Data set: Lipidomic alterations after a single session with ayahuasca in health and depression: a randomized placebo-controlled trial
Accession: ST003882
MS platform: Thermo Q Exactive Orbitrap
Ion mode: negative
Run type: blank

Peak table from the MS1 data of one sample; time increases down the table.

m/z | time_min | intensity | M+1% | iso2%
334.993 | 4.14 | 7.1e4 | - | -
314.874 | 4.14 | 6.9e4 | - | -
127.997 | 4.14 | 6.8e4 | - | -
301.129 | 4.14 | 6.2e4 | - | -
318.037 | 4.16 | 8.7e4 | - | -
173.045 | 4.16 | 8.2e4 | - | -
188.972 | 4.16 | 6.6e4 | - | -
389.077 | 4.16 | 6.4e4 | - | -
255.124 | 4.17 | 7.6e4 | - | -
188.011 | 4.17 | 7.5e4 | - | -
452.874 | 4.17 | 7.3e4 | - | -
136.936 | 4.17 | 6.6e4 | - | -
428.915 | 4.17 | 6.6e4 | - | -
173.104 | 4.18 | 6.8e4 | - | -
313.239 | 4.18 | 6.5e4 | - | -
235.921 | 4.18 | 6.3e4 | - | -
116.080 | 4.19 | 7.0e4 | - | -
172.950 | 4.19 | 6.5e4 | - | -
127.076 | 4.19 | 6.1e4 | - | -
141.011 | 4.21 | 2.4e5 | - | -
512.839 | 4.21 | 9.0e4 | - | -
431.228 | 4.21 | 7.4e4 | - | -
225.796 | 4.21 | 6.4e4 | - | -
140.972 | 4.23 | 1.3e5 | - | -
259.119 | 4.23 | 8.5e4 | - | -
139.023 | 4.23 | 8.4e4 | - | -
207.066 | 4.23 | 7.7e4 | - | -
361.187 | 4.23 | 6.6e4 | - | -
470.828 | 4.24 | 7.9e4 | - | -
538.349 | 4.24 | 6.7e4 | - | -
146.919 | 4.24 | 6.5e4 | - | -
217.021 | 4.24 | 6.4e4 | - | -
253.144 | 4.26 | 7.0e4 | - | -
257.240 | 4.27 | 6.7e4 | - | -
396.146 | 4.27 | 6.5e4 | - | -
113.024 | 4.27 | 6.3e4 | - | -
426.853 | 4.27 | 6.1e4 | - | -
149.009 | 4.27 | 6.1e4 | - | -
130.992 | 4.28 | 1.5e5 | - | -
165.041 | 4.28 | 8.3e4 | - | -
